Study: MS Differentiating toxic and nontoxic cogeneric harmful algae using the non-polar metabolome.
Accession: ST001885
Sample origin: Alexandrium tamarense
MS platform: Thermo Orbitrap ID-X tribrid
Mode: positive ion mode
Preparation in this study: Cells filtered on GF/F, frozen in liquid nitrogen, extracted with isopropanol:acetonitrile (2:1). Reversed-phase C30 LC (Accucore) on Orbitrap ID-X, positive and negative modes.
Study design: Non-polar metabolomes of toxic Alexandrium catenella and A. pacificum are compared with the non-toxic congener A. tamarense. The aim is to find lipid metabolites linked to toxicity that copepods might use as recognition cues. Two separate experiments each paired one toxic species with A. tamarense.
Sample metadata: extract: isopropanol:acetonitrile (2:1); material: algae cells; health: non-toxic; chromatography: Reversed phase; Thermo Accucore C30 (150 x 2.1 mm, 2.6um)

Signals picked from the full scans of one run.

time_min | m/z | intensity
2.64 | 525.355 | 9.6e5
2.64 | 335.258 | 8.2e5
2.64 | 447.381 | 7.5e5
2.64 | 487.412 | 7.2e5
2.64 | 830.578 | 6.8e5
2.64 | 552.535 | 6.8e5
2.64 | 747.481 | 6.6e5
2.64 | 561.449 | 6.5e5
2.64 | 852.599 | 6.1e5
2.64 | 399.406 | 5.9e5
2.64 | 710.469 | 5.8e5
2.64 | 414.442 | 5.8e5
2.65 | 343.263 | 2.6e6
2.65 | 880.594 | 1.9e6
2.65 | 848.513 | 1.5e6
2.65 | 659.482 | 1.2e6
2.65 | 637.468 | 1.1e6
2.65 | 874.529 | 1.0e6
2.65 | 495.441 | 1.0e6
2.65 | 461.360 | 9.6e5
2.65 | 742.568 | 9.1e5
2.65 | 1051.829 | 7.4e5
2.65 | 645.470 | 7.3e5
2.66 | 360.290 | 1.0e6
2.66 | 173.448 | 9.1e5
2.66 | 568.478 | 6.9e5
2.66 | 661.446 | 6.2e5
2.67 | 976.599 | 2.5e6
2.67 | 704.510 | 2.0e6
2.67 | 607.436 | 1.8e6
2.67 | 990.703 | 1.5e6
2.67 | 854.636 | 1.1e6
2.67 | 1018.646 | 8.4e5
2.67 | 974.564 | 8.0e5
2.67 | 1884.057 | 7.5e5
2.67 | 693.472 | 6.9e5
2.67 | 742.526 | 6.2e5
2.67 | 525.376 | 6.2e5
2.67 | 615.456 | 6.0e5
2.67 | 769.489 | 6.0e5
2.67 | 846.609 | 4.4e6
2.67 | 755.521 | 1.4e6
2.67 | 875.584 | 1.2e6
2.67 | 880.540 | 1.1e6
2.67 | 439.378 | 1.0e6
2.67 | 788.567 | 9.4e5
2.67 | 1032.662 | 8.5e5
2.67 | 1879.605 | 8.2e5
2.67 | 1709.012 | 7.1e5
2.67 | 684.484 | 7.0e5
2.67 | 740.462 | 6.6e5
2.68 | 766.583 | 3.5e6
2.68 | 798.588 | 2.6e6
2.68 | 698.542 | 8.3e5
2.68 | 703.497 | 6.5e5
2.69 | 654.494 | 3.0e6
2.69 | 756.541 | 2.5e6
2.69 | 659.450 | 2.1e6
2.69 | 869.648 | 1.9e6
2.69 | 812.604 | 1.9e6
2.69 | 864.693 | 1.2e6
2.69 | 708.484 | 1.1e6
2.69 | 561.415 | 9.9e5
2.69 | 502.410 | 9.9e5
2.69 | 847.666 | 6.5e5
2.69 | 668.489 | 6.2e5
2.70 | 593.442 | 2.0e6
2.70 | 830.614 | 1.9e6
2.70 | 810.573 | 1.6e6
2.70 | 611.452 | 1.3e6
2.70 | 828.599 | 1.1e6
2.70 | 660.484 | 1.1e6
2.70 | 1004.682 | 1.1e6
2.70 | 655.489 | 9.2e5
2.70 | 724.573 | 8.0e5
2.70 | 566.514 | 5.8e5
2.70 | 1168.851 | 5.8e5
2.70 | 770.557 | 5.7e5
2.70 | 659.471 | 5.7e5
2.71 | 656.510 | 4.8e6
2.71 | 698.557 | 3.4e6
2.71 | 712.573 | 2.7e6
2.71 | 730.583 | 2.6e6
2.71 | 792.541 | 1.5e6
2.71 | 724.557 | 9.7e5
2.71 | 654.515 | 9.4e5
2.71 | 738.588 | 6.5e5
2.72 | 832.573 | 3.4e6
2.72 | 436.342 | 2.8e6
2.72 | 423.383 | 9.9e5
2.72 | 492.405 | 8.5e5
2.72 | 1124.824 | 7.7e5
2.72 | 279.159 | 7.1e5
2.72 | 571.429 | 7.0e5
2.72 | 682.525 | 6.6e5
2.72 | 510.488 | 6.3e5
2.72 | 507.366 | 6.0e5
2.72 | 624.556 | 5.8e5
2.73 | 388.342 | 1.0e6
2.73 | 565.404 | 8.1e5
2.73 | 453.394 | 6.8e5
2.73 | 1080.798 | 6.6e5
2.73 | 1276.705 | 5.8e5
2.74 | 765.603 | 4.2e6
2.74 | 722.431 | 2.5e6
2.74 | 666.369 | 2.2e6
2.74 | 625.425 | 1.9e6
2.74 | 792.518 | 1.4e6
2.74 | 739.606 | 1.4e6
2.74 | 715.455 | 1.2e6
2.74 | 741.641 | 1.2e6
2.74 | 764.606 | 1.0e6
2.74 | 545.454 | 1.0e6
2.74 | 402.339 | 9.6e5
2.74 | 759.651 | 9.6e5
2.74 | 661.465 | 7.4e5
2.74 | 644.489 | 6.8e5
2.74 | 843.594 | 6.5e5
2.74 | 575.465 | 6.5e5
2.74 | 697.444 | 6.5e5
2.74 | 475.376 | 6.0e5
2.75 | 742.637 | 4.3e6
2.75 | 760.647 | 3.8e6
2.75 | 708.416 | 3.6e6
2.75 | 381.298 | 3.5e6
2.75 | 621.311 | 3.3e6
2.75 | 955.539 | 3.1e6
2.75 | 643.293 | 2.0e6
2.75 | 746.596 | 1.6e6
2.75 | 359.316 | 1.0e6
2.75 | 500.395 | 9.3e5
2.75 | 777.455 | 8.2e5
2.75 | 505.350 | 6.4e5
2.76 | 772.500 | 4.3e6
2.76 | 760.500 | 1.1e6
2.76 | 694.466 | 8.5e5
2.76 | 680.531 | 7.4e5
2.76 | 523.472 | 6.3e5
2.77 | 1718.054 | 9.3e5
2.77 | 1150.795 | 9.2e5
2.78 | 696.484 | 2.0e6
2.78 | 904.524 | 7.1e5
2.79 | 710.499 | 3.2e6
2.79 | 605.420 | 3.0e6
2.79 | 1555.921 | 2.4e6
2.79 | 331.227 | 1.6e6
2.79 | 1741.050 | 1.5e6
2.79 | 694.504 | 1.5e6
2.79 | 692.489 | 1.1e6
2.79 | 767.474 | 1.1e6
2.79 | 758.557 | 1.0e6
2.79 | 810.496 | 9.8e5
2.79 | 854.578 | 9.2e5
2.79 | 648.484 | 7.9e5
2.79 | 868.594 | 6.9e5
2.79 | 848.625 | 6.8e5
2.79 | 992.746 | 6.0e5
2.79 | 259.190 | 5.8e5
2.79 | 647.450 | 4.3e6
2.79 | 532.457 | 9.8e5
2.79 | 625.468 | 8.4e5
2.79 | 607.457 | 8.2e5
2.79 | 417.377 | 7.9e5
2.79 | 972.714 | 7.6e5
2.79 | 948.720 | 7.4e5
2.79 | 332.230 | 6.3e5
2.79 | 589.446 | 5.9e5
2.80 | 670.526 | 2.4e6
2.80 | 540.499 | 1.7e6
2.80 | 794.557 | 1.5e6
2.80 | 979.539 | 1.4e6
2.80 | 610.541 | 6.4e5
2.80 | 662.499 | 6.3e5
2.80 | 497.420 | 5.9e5
2.80 | 515.431 | 5.9e5
2.81 | 728.568 | 1.6e6
2.81 | 478.389 | 1.3e6
2.81 | 680.510 | 1.3e6
2.81 | 458.420 | 8.5e5
2.81 | 596.452 | 7.8e5
2.81 | 537.413 | 7.6e5
2.82 | 416.373 | 2.9e6
2.82 | 367.336 | 2.2e6
2.82 | 656.510 | 2.0e6
2.82 | 904.693 | 1.2e6
2.82 | 554.514 | 1.1e6
2.82 | 698.557 | 1.1e6
2.82 | 568.530 | 9.0e5
2.82 | 498.452 | 8.4e5
2.82 | 622.504 | 8.2e5
2.82 | 869.648 | 7.1e5
2.82 | 636.505 | 7.0e5
2.82 | 624.484 | 6.7e5
2.82 | 504.405 | 6.6e5
2.82 | 610.577 | 6.6e5
2.82 | 524.504 | 6.5e5
2.82 | 654.567 | 6.3e5
2.82 | 708.541 | 6.3e5
2.82 | 726.588 | 6.3e5
2.82 | 666.531 | 6.2e5
2.83 | 806.557 | 1.2e6
2.83 | 706.526 | 8.3e5
2.84 | 909.679 | 1.4e6
2.84 | 779.471 | 1.0e6
2.84 | 860.667 | 1.0e6
2.84 | 946.641 | 7.3e5
2.84 | 884.667 | 6.2e5
2.85 | 700.536 | 2.0e6
2.85 | 736.515 | 1.8e6
2.86 | 904.724 | 2.2e6
2.86 | 1004.630 | 2.0e6
2.86 | 588.484 | 8.2e5
2.86 | 338.342 | 7.8e5
2.86 | 782.558 | 6.9e5
2.86 | 463.378 | 6.2e5
2.87 | 1559.952 | 4.8e6
2.87 | 813.527 | 2.4e6
2.87 | 866.672 | 2.0e6
2.87 | 769.489 | 1.7e6
2.87 | 574.468 | 1.2e6
2.87 | 1750.036 | 1.1e6
2.87 | 1060.693 | 1.0e6
2.87 | 870.609 | 8.8e5
2.87 | 816.640 | 7.9e5
2.87 | 688.536 | 7.5e5
2.87 | 887.697 | 6.5e5
2.87 | 1002.596 | 5.8e5
2.88 | 333.242 | 2.7e6
2.88 | 868.651 | 2.0e6
2.88 | 718.525 | 1.2e6
2.88 | 340.357 | 1.0e6
2.88 | 856.594 | 1.0e6
2.88 | 1046.678 | 9.3e5
2.88 | 623.536 | 8.5e5
2.88 | 785.576 | 6.1e5
2.88 | 930.740 | 6.0e5
2.89 | 635.467 | 7.5e5
2.89 | 1936.669 | 6.3e5
2.89 | 528.499 | 5.7e5
2.90 | 744.541 | 3.5e6
2.90 | 742.477 | 1.0e6
2.90 | 737.519 | 1.0e6
2.90 | 173.449 | 9.7e5
2.90 | 930.540 | 6.7e5
2.90 | 712.515 | 2.5e6
2.90 | 988.599 | 2.2e6
2.90 | 530.442 | 2.0e6
2.90 | 840.641 | 1.6e6
2.90 | 720.520 | 1.2e6
2.90 | 975.667 | 9.2e5
2.90 | 772.615 | 9.0e5
2.90 | 908.625 | 8.3e5
2.90 | 850.560 | 7.3e5
2.90 | 467.410 | 6.1e5
2.90 | 761.497 | 6.0e5
2.91 | 696.520 | 1.2e6
2.91 | 784.573 | 1.1e6
2.91 | 694.504 | 8.4e5
2.91 | 718.504 | 7.3e5
2.91 | 826.620 | 6.4e5
2.92 | 880.651 | 1.5e6
2.92 | 612.483 | 8.8e5
2.92 | 1912.168 | 6.7e5
2.92 | 1001.602 | 6.2e5
2.92 | 642.473 | 5.8e5
2.93 | 958.698 | 2.2e6
2.93 | 958.558 | 1.3e6
2.93 | 780.493 | 1.2e6
2.93 | 772.572 | 1.1e6
2.93 | 436.342 | 9.5e5
2.93 | 416.373 | 6.9e5
2.93 | 640.515 | 6.2e5
2.93 | 740.546 | 6.0e5
2.93 | 800.604 | 5.8e5
2.94 | 728.589 | 7.6e5
2.95 | 437.435 | 1.6e6
2.95 | 454.462 | 1.1e6
2.95 | 482.493 | 9.9e5
2.96 | 796.615 | 3.4e6
2.96 | 391.366 | 1.5e6
2.96 | 759.661 | 1.3e6
2.96 | 414.442 | 1.3e6
2.96 | 442.473 | 1.2e6
2.96 | 413.421 | 1.0e6
2.96 | 759.743 | 6.6e5
2.96 | 722.536 | 5.9e5
2.97 | 846.609 | 9.6e5
2.97 | 684.562 | 7.6e5
2.97 | 767.486 | 7.1e5
2.97 | 478.389 | 7.0e5
2.98 | 793.486 | 4.1e6
2.98 | 594.582 | 1.0e6
2.98 | 608.598 | 8.8e5
2.98 | 552.535 | 7.3e5
2.99 | 816.562 | 1.1e6
3.00 | 524.504 | 1.0e6
3.00 | 790.562 | 1.0e6
3.00 | 1163.881 | 9.2e5
3.00 | 800.531 | 7.6e5
3.00 | 796.573 | 7.5e5
3.00 | 1583.028 | 7.1e5
3.01 | 762.531 | 3.7e6
3.01 | 1607.028 | 3.4e6
3.01 | 746.536 | 2.0e6
3.01 | 1611.984 | 1.6e6
3.01 | 706.719 | 1.3e6
3.01 | 727.591 | 1.0e6
3.01 | 838.527 | 8.9e5
3.01 | 554.514 | 8.7e5
3.01 | 467.410 | 7.2e5
3.01 | 1797.112 | 6.2e5
3.01 | 801.553 | 3.5e6
3.01 | 817.602 | 2.5e6
3.01 | 633.452 | 1.6e6
3.01 | 696.578 | 9.4e5
3.01 | 752.568 | 9.0e5
3.01 | 1007.570 | 8.7e5
3.01 | 839.542 | 8.6e5
3.01 | 633.509 | 8.5e5
3.01 | 668.546 | 8.5e5
3.01 | 1008.863 | 7.5e5
3.01 | 882.610 | 7.2e5
3.01 | 982.698 | 6.4e5
3.01 | 664.515 | 6.4e5
3.01 | 419.316 | 6.1e5
3.01 | 331.227 | 6.0e5
3.01 | 359.258 | 5.8e5
3.02 | 752.589 | 3.5e6
3.02 | 662.499 | 1.6e6
3.02 | 736.573 | 1.0e6
3.02 | 770.614 | 9.1e5
3.02 | 670.525 | 8.2e5
3.02 | 774.567 | 7.0e5
3.02 | 1007.860 | 6.7e5
3.02 | 714.531 | 5.9e5
3.03 | 508.556 | 1.2e6
3.03 | 824.531 | 1.1e6
3.03 | 589.446 | 7.4e5
3.03 | 690.530 | 7.0e5
3.04 | 682.525 | 4.6e6
3.04 | 756.493 | 9.2e5
3.05 | 744.520 | 9.3e5
3.05 | 737.576 | 8.2e5
3.05 | 596.510 | 6.3e5
3.06 | 802.583 | 3.4e6
3.06 | 766.620 | 1.9e6
3.06 | 909.679 | 1.9e6
3.06 | 621.473 | 1.5e6
3.06 | 367.336 | 8.0e5
3.06 | 1525.095 | 7.0e5
3.07 | 752.604 | 2.4e6
3.07 | 904.724 | 9.8e5
3.07 | 683.521 | 7.2e5
3.07 | 983.571 | 6.2e5
3.07 | 737.472 | 5.9e5
3.08 | 710.557 | 2.2e6
3.08 | 758.557 | 2.2e6
3.08 | 639.483 | 1.5e6
3.08 | 793.486 | 1.5e6
3.08 | 687.481 | 1.3e6
3.08 | 742.583 | 1.1e6
3.08 | 660.505 | 9.7e5
3.09 | 338.342 | 1.9e6
3.09 | 868.570 | 1.4e6
3.09 | 1066.652 | 1.1e6
3.10 | 724.534 | 2.5e6
3.10 | 675.676 | 1.0e6
3.10 | 646.504 | 8.5e5
3.10 | 822.609 | 6.4e5
3.10 | 424.342 | 6.0e5
3.11 | 708.562 | 2.7e6
3.11 | 713.518 | 8.2e5
3.11 | 857.610 | 6.0e5
3.12 | 1616.015 | 3.6e6
3.12 | 173.448 | 9.5e5
3.12 | 694.504 | 6.2e5
3.12 | 835.476 | 5.7e5
3.13 | 635.467 | 2.7e6
3.13 | 333.242 | 1.4e6
3.13 | 840.543 | 1.3e6
3.13 | 1439.022 | 1.2e6
3.13 | 688.494 | 6.5e5
3.13 | 670.468 | 2.9e6
3.13 | 620.489 | 8.7e5
3.13 | 774.610 | 6.7e5
3.13 | 797.520 | 6.2e5
3.14 | 826.546 | 2.3e6
3.14 | 740.546 | 1.1e6
3.14 | 884.625 | 9.2e5
3.14 | 698.499 | 8.3e5
3.15 | 582.546 | 1.5e6
3.15 | 1579.021 | 1.1e6
3.15 | 808.573 | 9.7e5
3.15 | 958.571 | 8.5e5
3.15 | 599.450 | 6.5e5
3.15 | 642.473 | 6.0e5
3.15 | 634.504 | 6.0e5
3.15 | 1004.631 | 5.9e5
3.16 | 730.583 | 1.2e6
3.16 | 1028.631 | 1.1e6
